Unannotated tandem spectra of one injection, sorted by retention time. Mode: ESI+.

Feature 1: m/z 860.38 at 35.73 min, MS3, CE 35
**tall** 755.303
**medium** 749.085, 749.729, 792.996, 798.127, 823.009, 845.461, 848.329
**short** 316.193, 640.647, 789.036, 816.979, 822.392, 839.648

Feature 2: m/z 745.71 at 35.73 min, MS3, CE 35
**tall** 641.032
**medium** 315.902, 563.721, 622.560, 634.909, 640.414, 659.286, 678.319, 707.985, 734.570
**short** 633.417, 690.063, 697.233, 735.298

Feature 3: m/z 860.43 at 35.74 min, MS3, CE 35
**tall** 755.373
**medium** 749.396, 792.938, 798.171, 816.719, 822.829, 848.246
**short** 711.677, 733.472, 798.908, 810.904, 839.957, 845.535, 848.922

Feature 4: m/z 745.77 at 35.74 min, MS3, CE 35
**tall** 640.701
**medium** 634.839, 635.828, 678.877, 733.883
**short** 271.181, 316.100, 499.781, 664.878, 678.222, 695.732, 702.281, 730.473, 736.697

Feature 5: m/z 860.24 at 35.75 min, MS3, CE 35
**tall** 755.234
**medium** 792.958, 798.168, 816.717, 822.402, 845.222, 848.317
**short** 678.254, 749.411, 776.907, 780.794, 782.430, 787.073, 839.411

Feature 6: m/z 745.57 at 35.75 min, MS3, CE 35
**tall** 640.597
**medium** 698.609, 733.929
**short** 316.184, 569.391, 604.668, 634.551, 636.072, 643.065, 678.005, 692.647, 707.774, 728.063

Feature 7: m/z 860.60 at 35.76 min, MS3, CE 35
**tall** 755.492
**medium** 749.568, 793.382, 798.198, 816.894, 822.804
**short** 788.944, 799.075, 812.599, 839.434, 842.616, 845.391, 848.530, 849.143

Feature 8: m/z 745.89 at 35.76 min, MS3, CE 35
**tall** 640.673
**medium** 708.045, 734.326
**short** 316.392, 348.683, 566.493, 627.599, 635.163, 668.107, 672.997, 684.743, 724.944, 726.782, 730.783

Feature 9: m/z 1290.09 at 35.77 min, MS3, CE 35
**tall** 1132.338
**medium** 1123.681
**short** 896.700, 1008.445, 1009.203, 1059.436, 1118.593, 1188.835, 1196.803, 1224.518, 1233.895, 1258.978, 1266.685, 1272.351

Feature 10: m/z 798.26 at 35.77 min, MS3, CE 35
**tall** 640.696
**medium** 631.675, 767.303
**short** 451.583, 525.350, 566.714, 592.108, 626.990, 632.708, 674.455, 697.224, 741.390, 749.646, 768.191

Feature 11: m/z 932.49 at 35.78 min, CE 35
**tall** 798.241, 865.749
**medium** 640.656, 803.726, 860.103, 860.705, 895.677
**short** 751.011, 774.512, 851.337, 870.968, 886.725, 891.191, 892.886

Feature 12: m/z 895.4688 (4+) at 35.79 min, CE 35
**tall** 816.708, 1111.962, 1145.018
**medium** 834.190, 859.001, 1132.648, 1986.542
**short** 754.641, 755.452, 829.801, 849.812, 854.707, 1088.290, 1953.506

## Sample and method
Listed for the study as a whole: food metagenome, blank sample
Acquired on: LTQ-FT (Thermo Fisher Scientific)
Sample: food: Yogurt; organism: food metagenome
Study: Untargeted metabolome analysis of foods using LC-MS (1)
